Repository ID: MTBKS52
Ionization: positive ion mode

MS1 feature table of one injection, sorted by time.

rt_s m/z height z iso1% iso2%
4 107.073 9.1e0 - - -
5 145.961 1.6e1 - - -
6 186.967 1.9e1 - - -
6 135.952 1.3e1 - - -
7 142.968 1.5e1 - - -
7 115.966 6.5e0 - - -
7 139.970 1.3e1 - - -
7 114.971 1.0e1 - - -
7 138.982 4.1e0 - - -
8 155.006 2.5e1 - - -
8 121.132 5.1e0 - - -
8 117.944 1.2e1 - - -
9 149.958 8.1e0 - - -
10 143.966 2.0e1 - - -
10 160.993 6.1e0 - - -
11 107.077 7.5e0 - - -
11 118.950 9.1e0 - - -
13 115.971 9.1e0 - - -
13 107.957 7.1e0 - - -
15 118.948 8.1e0 - - -
16 159.967 9.1e0 - - -
18 117.939 1.7e1 - - -
18 114.973 7.1e0 - - -
20 143.970 2.2e1 - - -
21 107.072 5.1e0 - - -
22 128.953 2.2e1 - - -
22 107.960 4.1e0 - - -
22 258.893 6.1e0 - - -
24 185.987 1.5e1 - - -
24 139.969 1.4e1 - - -
24 112.957 6.1e0 - - -
25 193.936 4.1e0 - - -
26 155.009 2.7e1 - - -
27 106.998 4.1e0 - - -
28 139.972 1.6e1 - - -
28 117.942 1.6e1 - - -
28 112.971 6.1e0 - - -
28 408.787 6.1e0 - - -
30 158.972 3.8e1 - - -
30 185.994 1.7e1 - - -
30 139.967 1.6e1 - - -
31 111.025 8.1e0 - - -
31 145.938 1.6e1 - - -
32 139.026 7.1e0 - - -
33 142.966 1.5e1 - - -
34 114.974 1.0e1 - - -
34 241.900 9.1e0 - - -
35 158.969 4.1e1 - - -
35 117.939 1.7e1 - - -
37 135.949 1.4e1 - - -
37 142.974 1.3e1 - - -
37 130.972 2.7e1 - - -
38 128.959 1.8e1 - - -
38 118.950 1.2e1 - - -
39 139.968 1.6e1 - - -
40 107.960 5.2e0 - - -
41 146.173 4.1e1 - - -
42 673.856 4.4e1 - - -
42 133.006 2.5e1 - - -
42 584.905 2.4e1 - - -
42 728.875 2.1e1 - - -
42 156.024 1.8e1 - - -
42 786.830 1.3e1 - - -
43 171.077 4.2e1 - - -
43 441.896 3.6e1 - - -
43 556.874 2.8e1 - - -
43 110.270 2.4e1 - - -
43 583.907 1.9e1 - - -
43 115.993 1.7e1 - - -
43 227.987 1.0e1 - - -
43 378.881 5.1e0 - - -
43 215.923 3.2e1 - - -
43 700.825 2.6e1 - - -
43 256.951 2.4e1 - - -
43 102.025 8.1e0 - - -
43 956.818 7.1e0 - - -
43 286.052 6.1e0 - - -
44 105.008 3.0e1 - - -
44 172.075 2.6e1 - - -
44 116.991 2.2e1 - - -
44 696.871 1.0e1 - - -
48 1268.420 3.7e1 - - -
50 116.041 3.7e1 - - -
50 133.068 2.9e1 - - -
50 434.912 1.8e1 - - -
51 298.997 4.2e1 - - -
51 285.020 2.2e1 - - -
52 203.063 3.7e1 - - -
52 173.031 1.6e1 - - -
55 161.101 4.3e1 - - -
56 115.044 2.9e1 - - -
56 189.045 2.2e1 - - -
56 709.239 1.5e1 - - -
56 157.013 1.2e1 - - -
57 784.228 4.1e1 - - -
57 1054.340 3.8e1 - - -
57 306.144 3.8e1 - - -
57 491.190 3.4e1 - - -
57 360.158 2.9e1 - - -
57 204.098 2.9e1 - - -
57 112.056 2.5e1 - - -
57 133.063 1.7e1 - - -
58 146.098 3.7e1 - - -
58 265.031 2.9e1 - - -
58 152.063 2.7e1 - - -
58 337.092 2.2e1 - - -
58 397.055 3.0e1 - - -
58 370.091 2.4e1 - - -
58 1202.247 1.7e1 - - -
58 106.052 1.0e1 - - -
59 1201.281 3.9e1 - - -
59 797.157 3.1e1 - - -
59 337.099 2.6e1 - - -
59 533.090 1.6e1 - - -
59 219.110 2.7e1 - - -
60 131.060 7.1e0 - - -
60 494.022 2.3e1 - - -
60 174.899 1.5e1 - - -
61 304.161 1.0e1 - - -
61 487.052 1.3e1 - - -
61 333.974 8.1e0 - - -
63 157.017 2.3e1 - - -
63 115.046 1.3e1 - - -
64 297.098 8.4e0 - - -
64 128.958 1.2e1 - - -
65 141.970 2.7e1 - - -
65 102.058 1.1e1 - - -
65 215.978 6.1e0 - - -
65 102.095 1.9e1 - - -
65 133.065 6.5e0 - - -
65 101.038 4.4e0 - - -
66 111.043 7.9e0 - - -
66 184.082 7.1e0 - - -
66 157.023 2.5e1 - - -
66 189.048 2.1e1 - - -
67 276.127 2.1e1 - - -
67 139.045 2.3e1 - - -
67 138.062 1.8e1 - - -
67 276.115 1.3e1 - - -
68 348.084 3.2e1 - - -
68 264.033 1.3e1 - - -
68 128.954 8.1e0 - - -
68 143.040 1.3e1 - - -
69 363.010 3.5e1 - - -
69 365.123 2.4e1 - - -
69 127.040 1.2e1 - - -
69 129.021 1.1e1 - - -
70 106.054 5.3e0 - - -
71 276.124 2.9e1 - - -
71 115.045 1.2e1 - - -
71 129.026 1.1e1 - - -
71 186.968 7.1e0 - - -
72 365.117 1.7e1 - - -
72 127.045 1.5e1 - - -
72 305.144 7.1e0 - - -
72 279.056 5.1e0 - - -
72 105.121 4.1e0 - - -
73 114.976 1.1e1 - - -
73 115.047 1.3e1 - - -
73 134.047 1.1e1 - - -
74 139.048 5.6e0 - - -
74 497.030 5.1e0 - - -
75 148.065 2.9e1 - - -
75 136.066 1.1e1 - - -
75 152.063 2.4e1 - - -
75 174.078 8.3e0 - - -
76 152.059 3.5e1 - - -
76 157.022 1.5e1 - - -
76 210.945 7.1e0 - - -
76 366.115 6.1e0 - - -
76 433.018 5.1e0 - - -
76 476.154 4.1e0 - - -
76 396.051 3.0e1 - - -
76 138.065 6.1e0 - - -
76 675.931 4.1e0 - - -
77 383.096 1.3e1 - - -
77 460.216 2.4e1 - - -
77 382.097 1.8e1 - - -
77 170.002 9.1e0 - - -
78 145.970 1.9e1 - - -
78 242.567 1.3e1 - - -
78 241.981 8.8e0 - - -
79 136.070 2.6e1 - - -
79 365.109 1.8e1 - - -
79 185.963 1.7e1 - - -
79 129.022 1.5e1 - - -
80 263.028 2.8e1 - - -
80 142.969 5.1e0 - - -
81 356.927 5.3e0 - - -
82 111.038 6.1e0 - - -
82 145.016 7.1e0 - - -
83 113.971 3.1e1 - - -
83 102.095 1.9e1 - - -
83 130.974 1.7e1 - - -
83 304.977 6.1e0 - - -
84 451.014 9.1e0 - - -
84 191.023 2.1e1 - - -
85 130.055 1.7e1 - - -
85 130.976 1.2e1 - - -
85 115.047 8.1e0 - - -
